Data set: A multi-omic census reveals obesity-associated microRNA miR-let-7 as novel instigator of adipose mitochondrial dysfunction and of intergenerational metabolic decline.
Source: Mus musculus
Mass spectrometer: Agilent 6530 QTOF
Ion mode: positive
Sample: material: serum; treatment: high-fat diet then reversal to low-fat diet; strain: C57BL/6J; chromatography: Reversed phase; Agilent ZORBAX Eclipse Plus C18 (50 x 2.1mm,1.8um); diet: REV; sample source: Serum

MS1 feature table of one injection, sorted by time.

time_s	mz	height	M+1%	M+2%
236	461.088	1.4e3	-	-
236	400.254	1.3e3	-	-
236	109.943	7.2e2	-	-
236	316.136	3.7e3	21	-
236	136.049	2.1e3	-	-
236	330.086	1.2e3	-	-
237	384.223	2.9e3	-	-
237	229.155	1.8e3	-	-
237	406.204	1.7e3	-	-
237	362.127	1.0e3	-	-
237	123.060	9.7e2	-	-
237	128.071	7.3e2	-	-
237	270.154	2.4e3	-	-
237	253.125	2.4e3	-	-
237	235.119	1.9e3	-	-
237	291.089	7.7e2	-	-
237	231.170	3.0e3	-	-
237	318.154	2.1e3	-	-
237	171.110	1.4e3	-	-
237	389.132	1.3e3	-	-
237	142.962	7.7e2	-	-
237	194.118	7.4e2	-	-
238	421.146	3.7e3	-	-
238	298.097	3.4e3	-	-
238	165.113	2.4e3	-	-
238	280.129	2.1e3	-	-
238	443.130	1.4e3	-	-
238	172.957	7.5e2	-	-
238	399.122	7.5e2	-	-
238	349.139	1.9e3	-	-
238	304.172	1.5e3	-	-
238	201.075	1.2e3	-	-
238	108.961	6.9e2	-	-
239	133.086	4.1e3	-	-
239	139.052	2.2e3	-	-
239	240.277	1.7e3	-	-
239	177.111	1.7e3	-	-
239	116.070	8.1e2	-	-
239	89.060	2.7e3	-	-
239	323.101	2.4e3	-	-
239	710.079	2.1e3	-	-
239	284.206	1.5e3	-	-
239	151.093	8.9e2	-	-
239	145.047	1.6e3	-	-
239	709.938	1.5e3	-	-
239	828.095	1.2e3	76	-
239	828.263	1.1e3	-	-
239	828.586	7.6e2	-	-
240	321.152	2.9e3	19	-
240	413.142	2.3e3	-	-
240	223.113	3.3e3	-	-
240	129.054	2.2e3	-	-
240	242.010	1.8e3	-	-
240	539.187	1.2e3	-	-
240	111.044	1.1e3	-	-
240	585.795	3.7e3	79	-
240	235.118	2.0e3	-	-
240	316.196	1.6e3	-	-
241	178.115	1.9e3	-	-
241	493.908	3.6e3	79	-
241	145.081	1.7e3	-	-
241	786.161	1.6e3	36	-
241	117.060	4.1e3	-	-
241	463.106	3.2e3	31	-
241	305.023	2.6e3	-	-
241	841.325	2.0e3	-	-
241	651.223	1.9e3	-	-
241	461.242	1.4e3	58	-
241	530.182	1.2e3	-	-
241	77.039	1.1e3	-	-
241	635.246	9.4e2	-	-
241	981.949	9.0e2	-	-
241	300.039	7.1e2	-	-
242	160.091	3.8e3	-	-
242	655.281	1.2e3	41	-
242	116.060	1.1e3	-	-
242	103.050	1.0e3	-	-
242	151.034	7.7e2	-	-
242	1012.945	1.4e3	98	-
242	917.894	3.6e3	91	-
242	276.174	1.7e3	-	-
242	925.378	1.7e3	-	-
243	450.215	3.0e3	-	-
243	449.963	3.0e3	68	-
243	450.893	9.8e2	-	-
243	471.197	7.5e2	-	-
243	949.930	7.4e2	-	-
243	463.445	4.2e3	49	-
243	463.692	3.7e3	-	-
243	606.943	3.5e3	93	-
243	455.956	2.7e3	50	-
243	456.204	2.3e3	-	-
243	459.452	2.2e3	-	-
243	459.703	1.9e3	45	-
243	936.866	1.4e3	69	-
243	661.324	1.4e3	-	-
243	284.134	1.0e3	-	-
243	574.299	8.2e2	-	-
243	928.883	7.3e2	-	-
243	612.266	3.1e3	71	-
243	844.315	1.9e3	-	-
243	920.899	1.6e3	67	-
243	463.186	1.4e3	-	-
243	929.405	9.6e2	-	-
243	618.925	8.4e2	-	-
243	616.251	7.9e2	-	-
243	367.762	7.4e2	-	-
243	120.080	7.2e2	-	-
243	867.302	7.0e2	-	-
244	281.113	1.5e3	-	-
244	459.945	1.1e3	-	-
244	203.089	6.8e2	-	-
244	465.176	3.8e3	-	-
244	202.066	1.5e3	-	-
244	349.149	1.1e3	-	-
244	847.373	9.2e2	-	-
244	178.124	1.2e3	-	-
244	859.384	1.2e3	72	-
244	419.315	9.4e2	-	-
245	416.214	1.7e3	-	-
245	613.265	1.6e3	32	-
245	231.168	1.3e3	-	-
245	641.283	1.1e3	70	-
245	163.038	9.3e2	-	-
245	341.044	3.4e3	-	-
245	132.100	2.5e3	-	-
245	101.078	2.1e3	-	-
245	385.219	1.5e3	-	-
245	114.088	1.4e3	-	-
245	166.087	7.0e2	-	-
245	558.265	6.9e2	-	-
245	357.240	1.4e3	-	-
245	145.048	1.2e3	-	-
245	754.366	1.1e3	-	-
245	991.360	9.3e2	113	-
246	118.085	4.2e3	-	-
246	143.107	2.5e3	-	-
246	606.201	2.1e3	-	-
246	911.805	1.7e3	43	-
246	567.236	1.7e3	-	-
246	732.388	1.4e3	-	-
246	183.097	1.3e3	-	-
246	480.248	1.1e3	-	-
246	927.266	1.1e3	-	-
246	915.781	1.0e3	-	-
246	606.536	8.9e2	-	-
246	159.002	7.5e2	-	-
246	611.193	4.0e3	80	-
246	916.280	3.5e3	83	-
246	314.180	2.9e3	-	-
246	143.105	2.9e3	-	-
246	908.296	2.8e3	83	-
246	601.200	1.7e3	101	-
246	360.219	1.1e3	-	-
246	365.176	1.1e3	-	-
246	279.142	7.4e2	-	-
246	813.824	8.1e2	-	-
247	512.247	3.9e3	-	-
247	533.175	3.9e3	-	-
247	853.802	1.4e3	98	-
247	430.266	1.1e3	-	-
247	133.087	1.9e3	-	-
247	451.214	1.6e3	-	-
247	89.060	1.4e3	-	-
247	372.188	9.5e2	-	-
247	248.111	9.4e2	-	-
247	395.217	9.2e2	-	-
247	738.774	8.9e2	-	-
247	451.726	7.0e2	-	-
247	110.014	9.4e2	-	-
248	244.081	2.2e3	-	-
248	222.101	2.0e3	-	-
248	666.310	1.9e3	-	-
248	177.111	1.2e3	-	-
248	145.046	1.0e3	-	-
248	503.706	7.1e2	-	-
248	218.079	4.0e3	-	-
248	158.098	2.1e3	-	-
248	129.057	1.5e3	-	-
248	195.994	9.5e2	-	-
248	183.093	7.0e2	-	-
248	273.096	2.6e3	-	-
248	514.282	1.9e3	-	-
248	621.281	1.3e3	-	-
248	150.091	1.2e3	-	-
248	90.508	9.8e2	-	-
248	439.103	8.5e2	-	-
249	81.521	2.7e3	-	-
249	190.051	2.5e3	-	-
249	102.013	2.4e3	-	-
249	239.148	1.6e3	-	-
249	420.737	1.2e3	-	-
249	226.108	1.1e3	-	-
249	509.202	2.0e3	25	-
249	186.112	1.8e3	-	-
249	531.184	1.1e3	-	-
249	183.099	8.3e2	-	-
249	637.265	8.0e2	-	-
249	457.769	7.4e2	-	-
249	103.039	1.5e3	-	-
